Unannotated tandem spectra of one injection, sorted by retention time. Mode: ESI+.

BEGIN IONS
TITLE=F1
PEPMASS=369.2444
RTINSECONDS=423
140.989 8
166.945 7
213.046 8
266.278 7
313.178 41
314.189 11
347.282 8
349.231 8
367.271 8
369.240 100
END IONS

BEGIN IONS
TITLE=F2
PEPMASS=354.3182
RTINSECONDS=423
101.072 10
113.077 13
115.065 11
181.061 10
245.220 10
313.287 21
331.305 69
332.305 28
352.322 20
354.320 100
END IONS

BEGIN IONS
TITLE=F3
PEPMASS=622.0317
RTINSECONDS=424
278.245 5
289.945 7
311.958 7
331.960 5
343.190 15
455.973 5
580.421 5
619.344 27
620.339 5
622.028 100
END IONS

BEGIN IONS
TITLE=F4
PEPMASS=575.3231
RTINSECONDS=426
117.094 66
175.133 76
233.177 62
239.004 48
240.978 41
256.977 38
327.090 43
509.294 55
573.399 46
575.329 100
END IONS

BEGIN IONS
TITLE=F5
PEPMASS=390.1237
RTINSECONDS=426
222.066 11
242.140 6
291.098 6
305.124 7
317.122 10
318.127 5
327.162 5
334.132 6
336.331 8
390.125 100
END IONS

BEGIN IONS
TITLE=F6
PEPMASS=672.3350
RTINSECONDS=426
138.014 4
219.177 3
246.106 16
341.256 5
385.168 4
385.271 4
432.131 5
434.125 4
504.145 4
672.333 100
END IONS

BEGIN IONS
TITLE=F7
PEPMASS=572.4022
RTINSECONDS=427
117.070 18
117.090 100
175.132 40
175.176 28
204.154 21
245.165 28
285.223 34
291.223 20
477.365 18
530.000 24
END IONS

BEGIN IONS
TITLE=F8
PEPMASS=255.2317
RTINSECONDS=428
123.013 72
139.075 93
166.171 59
171.140 68
190.000 69
196.094 59
231.992 67
237.132 79
237.217 100
240.202 68
END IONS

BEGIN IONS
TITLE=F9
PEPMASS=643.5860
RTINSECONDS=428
121.014 18
153.005 17
171.017 24
359.185 13
373.293 13
384.188 12
391.302 57
392.307 11
641.416 12
643.592 100
END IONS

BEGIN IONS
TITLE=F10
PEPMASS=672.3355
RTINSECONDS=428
144.066 16
175.130 16
184.072 17
372.220 21
387.218 18
390.220 19
523.403 16
629.430 17
646.624 20
672.331 100
END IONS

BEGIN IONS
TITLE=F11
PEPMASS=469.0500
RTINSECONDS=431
172.118 20
186.118 27
285.033 37
287.028 25
296.042 100
298.046 36
335.180 16
415.248 17
458.030 16
469.052 48
END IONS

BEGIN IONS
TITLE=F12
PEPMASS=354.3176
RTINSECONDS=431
111.118 15
113.081 13
147.086 22
310.937 11
313.288 20
331.299 65
332.302 15
339.318 11
352.331 12
354.317 100
END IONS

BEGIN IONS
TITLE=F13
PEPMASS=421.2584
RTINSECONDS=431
127.113 30
127.150 11
140.065 11
149.028 12
184.071 28
203.038 11
229.106 14
306.246 19
339.211 12
421.254 100
END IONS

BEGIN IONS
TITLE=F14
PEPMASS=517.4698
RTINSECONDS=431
123.121 6
127.084 6
169.126 6
225.154 6
376.323 10
442.368 17
444.385 28
445.383 13
515.460 27
517.470 100
END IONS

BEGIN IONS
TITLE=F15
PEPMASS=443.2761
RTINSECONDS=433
137.089 20
139.113 26
184.075 20
190.928 16
254.128 16
282.276 20
371.138 18
421.270 19
441.223 27
443.278 100
END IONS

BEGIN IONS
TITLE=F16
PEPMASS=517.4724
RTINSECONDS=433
115.096 3
123.119 10
124.118 4
182.113 3
444.384 16
445.390 4
446.398 2
515.365 4
515.463 14
517.472 100
END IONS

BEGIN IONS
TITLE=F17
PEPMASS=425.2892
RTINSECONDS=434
120.995 11
184.075 15
241.170 8
253.129 10
280.270 8
307.195 35
345.956 9
392.321 9
423.257 60
425.286 100
END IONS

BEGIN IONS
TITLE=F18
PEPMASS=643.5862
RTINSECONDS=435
121.013 20
153.006 11
153.032 8
155.019 18
171.013 20
385.238 18
389.296 11
391.299 24
392.297 12
643.588 100
END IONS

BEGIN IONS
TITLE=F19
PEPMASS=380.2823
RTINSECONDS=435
111.117 27
120.980 40
120.996 41
193.003 65
307.194 100
308.198 32
361.182 43
363.258 67
363.328 21
380.279 27
END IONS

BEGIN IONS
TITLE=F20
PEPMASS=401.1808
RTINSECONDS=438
184.075 10
223.204 5
269.142 5
271.159 6
287.237 5
299.157 5
343.245 5
358.240 5
362.797 6
401.179 100
END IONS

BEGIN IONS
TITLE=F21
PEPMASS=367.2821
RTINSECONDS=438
171.132 10
183.090 6
184.073 23
213.098 8
254.145 8
264.272 13
313.196 7
322.212 6
365.134 8
367.277 100
END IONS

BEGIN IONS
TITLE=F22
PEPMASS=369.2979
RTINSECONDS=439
125.057 8
183.025 5
184.036 5
201.129 5
207.202 6
219.965 4
324.335 6
327.068 5
367.280 21
369.297 100
END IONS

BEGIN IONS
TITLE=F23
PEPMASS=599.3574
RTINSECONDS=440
101.061 10
117.090 20
175.133 21
184.073 15
197.012 13
229.003 11
235.131 11
596.098 11
597.083 18
599.360 100
END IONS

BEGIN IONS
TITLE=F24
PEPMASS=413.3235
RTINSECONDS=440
103.059 10
136.079 11
151.022 18
184.074 49
229.886 11
264.269 25
289.181 10
394.325 11
411.265 11
413.324 100
END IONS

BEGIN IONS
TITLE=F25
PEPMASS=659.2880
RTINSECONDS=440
101.069 5
135.105 4
171.010 4
175.125 4
367.175 6
638.318 5
639.325 9
643.586 8
657.380 5
659.288 100
END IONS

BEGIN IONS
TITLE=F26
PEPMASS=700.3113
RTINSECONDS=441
159.053 7
182.159 7
441.251 6
581.246 8
637.298 8
659.290 100
660.289 29
661.294 8
697.148 8
700.310 15
END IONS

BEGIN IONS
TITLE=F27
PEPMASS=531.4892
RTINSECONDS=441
95.089 7
123.118 6
287.086 8
374.349 11
374.822 9
458.395 21
511.510 9
515.418 7
529.368 6
531.487 100
END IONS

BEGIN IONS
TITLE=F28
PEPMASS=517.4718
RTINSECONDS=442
123.117 8
378.335 2
427.372 1
444.383 14
445.388 5
515.294 1
515.338 1
515.388 2
515.455 3
517.472 100
END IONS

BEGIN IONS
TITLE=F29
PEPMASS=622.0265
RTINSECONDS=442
101.071 7
193.066 7
331.949 8
396.947 7
455.989 8
508.121 7
539.994 15
555.363 8
558.013 9
622.027 100
END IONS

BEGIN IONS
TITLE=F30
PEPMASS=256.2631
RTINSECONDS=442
83.082 61
89.058 100
93.070 57
123.122 63
128.962 70
173.028 78
183.022 78
215.888 58
233.904 71
234.901 72
END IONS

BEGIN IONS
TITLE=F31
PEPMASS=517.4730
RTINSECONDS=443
123.115 9
184.168 2
378.333 3
416.392 2
444.383 18
445.384 3
446.394 3
447.414 2
515.392 2
517.473 100
END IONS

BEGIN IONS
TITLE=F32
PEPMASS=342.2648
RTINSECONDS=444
111.114 23
161.096 58
177.095 37
191.105 20
235.168 100
236.172 40
245.967 23
249.184 68
251.169 22
340.386 29
END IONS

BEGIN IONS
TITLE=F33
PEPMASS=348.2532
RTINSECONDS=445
180.064 77
184.071 27
186.139 25
213.005 25
241.279 35
284.202 28
306.248 32
316.269 35
331.235 27
348.254 100
END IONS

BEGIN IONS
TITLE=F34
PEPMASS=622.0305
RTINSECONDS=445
115.074 5
117.095 11
175.140 5
262.079 5
267.941 6
292.918 7
351.978 5
384.989 5
558.022 9
622.032 100
END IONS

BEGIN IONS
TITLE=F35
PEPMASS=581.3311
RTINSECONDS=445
187.096 22
191.173 32
226.990 22
239.003 28
241.988 25
262.126 22
379.216 24
521.306 49
579.332 41
581.330 100
END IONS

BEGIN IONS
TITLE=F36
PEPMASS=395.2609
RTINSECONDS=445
82.026 21
102.985 27
184.075 73
190.981 75
264.269 32
265.290 20
312.178 27
326.248 20
343.304 20
395.256 100
END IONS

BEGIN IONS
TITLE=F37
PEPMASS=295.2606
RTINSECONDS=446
103.070 12
113.050 10
145.099 6
190.019 6
201.090 14
234.959 9
250.987 7
252.899 9
277.246 9
295.262 100
END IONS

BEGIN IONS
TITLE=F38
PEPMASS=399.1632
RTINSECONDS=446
169.160 5
184.073 6
191.173 5
283.133 5
294.068 3
313.164 4
329.180 3
355.805 4
397.246 11
399.161 100
END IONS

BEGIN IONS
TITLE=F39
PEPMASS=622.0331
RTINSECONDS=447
109.076 8
115.075 14
117.090 28
175.133 14
271.002 7
290.942 10
291.213 12
333.950 8
540.014 9
622.033 100
END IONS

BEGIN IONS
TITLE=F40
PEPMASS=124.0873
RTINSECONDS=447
115.961 6
124.086 100
END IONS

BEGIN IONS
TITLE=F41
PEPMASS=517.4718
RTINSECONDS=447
123.117 14
299.063 6
378.338 9
380.352 4
416.386 5
444.380 21
445.387 11
446.401 13
503.103 4
517.472 100
END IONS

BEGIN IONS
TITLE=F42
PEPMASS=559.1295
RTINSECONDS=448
223.065 6
299.071 3
301.063 5
317.099 3
358.062 3
372.103 3
373.101 7
374.096 6
375.091 3
559.130 100
END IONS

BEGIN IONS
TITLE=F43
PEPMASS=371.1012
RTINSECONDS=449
250.976 9
266.998 39
267.996 17
269.974 9
285.008 36
287.000 16
299.062 14
355.068 100
356.077 21
371.098 34
END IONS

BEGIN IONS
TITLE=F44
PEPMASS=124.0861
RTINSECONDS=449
116.972 14
124.086 100
END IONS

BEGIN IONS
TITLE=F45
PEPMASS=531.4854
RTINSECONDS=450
123.113 7
124.118 4
392.349 9
393.348 5
458.395 22
459.399 14
460.408 12
529.371 6
529.405 6
531.488 100
END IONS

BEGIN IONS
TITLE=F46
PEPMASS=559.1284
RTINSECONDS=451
108.088 65
139.040 64
150.094 62
181.034 58
195.074 62
301.210 66
305.238 81
390.962 58
556.293 60
557.359 100
END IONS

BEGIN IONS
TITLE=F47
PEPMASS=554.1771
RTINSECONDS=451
93.070 28
223.059 28
257.239 34
266.995 31
298.038 30
299.058 63
313.202 44
355.072 35
371.107 100
372.111 39
END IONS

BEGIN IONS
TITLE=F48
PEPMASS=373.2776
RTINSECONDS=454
127.143 20
137.094 40
141.075 87
159.131 26
160.080 20
169.066 34
211.069 21
353.294 19
371.203 20
373.275 100
END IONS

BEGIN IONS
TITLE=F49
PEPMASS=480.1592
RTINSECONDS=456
116.055 11
172.115 25
285.026 6
365.223 3
439.133 100
440.139 16
441.131 43
441.268 5
442.133 7
END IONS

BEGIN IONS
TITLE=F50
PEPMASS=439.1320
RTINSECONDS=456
116.056 14
157.094 14
172.116 19
187.016 15
207.142 19
262.831 14
299.245 17
404.995 14
407.343 17
439.133 100
END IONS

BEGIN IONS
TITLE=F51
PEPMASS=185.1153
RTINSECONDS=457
117.978 24
143.959 12
145.104 12
153.954 7
160.958 10
161.973 28
162.974 10
167.108 8
181.949 5
185.116 100
END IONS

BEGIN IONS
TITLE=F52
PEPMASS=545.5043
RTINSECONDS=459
123.119 7
124.124 4
161.133 3
305.246 3
406.361 3
470.407 4
472.414 10
473.422 2
543.492 11
545.502 100
END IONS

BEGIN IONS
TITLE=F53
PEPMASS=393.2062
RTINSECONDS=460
116.055 12
123.120 4
139.147 4
172.114 100
172.143 5
173.116 13
184.073 8
196.129 4
204.087 10
264.261 5
END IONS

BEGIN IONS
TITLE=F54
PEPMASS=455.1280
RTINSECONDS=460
156.137 63
172.115 36
254.143 33
301.148 28
323.099 29
378.381 30
395.161 71
415.187 29
453.264 43
455.125 100
END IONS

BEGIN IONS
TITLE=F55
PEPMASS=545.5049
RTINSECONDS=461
104.999 4
123.118 7
133.106 3
243.046 4
456.355 3
472.410 12
473.420 9
543.379 4
543.498 14
545.504 100
END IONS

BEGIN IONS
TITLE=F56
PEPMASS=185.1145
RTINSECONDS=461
97.088 10
116.968 8
126.095 10
128.963 8
145.949 5
158.119 7
163.116 10
163.960 5
167.125 9
185.111 100
END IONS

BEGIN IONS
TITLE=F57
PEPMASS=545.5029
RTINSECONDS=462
123.117 22
307.107 4
406.368 8
470.395 4
472.413 15
473.410 11
474.438 5
543.323 6
543.481 14
545.505 100
END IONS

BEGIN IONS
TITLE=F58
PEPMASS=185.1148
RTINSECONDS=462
116.963 11
128.960 8
143.918 5
143.963 17
163.114 9
163.974 9
179.981 10
185.117 100
END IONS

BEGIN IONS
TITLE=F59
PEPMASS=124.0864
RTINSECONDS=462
115.967 13
124.087 100
END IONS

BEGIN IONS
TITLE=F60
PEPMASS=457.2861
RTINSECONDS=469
289.100 54
290.100 29
329.178 12
345.158 47
346.168 15
401.222 100
402.224 47
403.238 10
455.283 26
457.285 100
END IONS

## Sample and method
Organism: Homo sapiens
Mass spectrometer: maXis
This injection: dentition stage: Mixed; method: C18 reverse phase, ESI positive, maXis; extract: methanol-water (4:1); clinical group: severe dental caries; material: saliva
Study: Children Saliva
MassIVE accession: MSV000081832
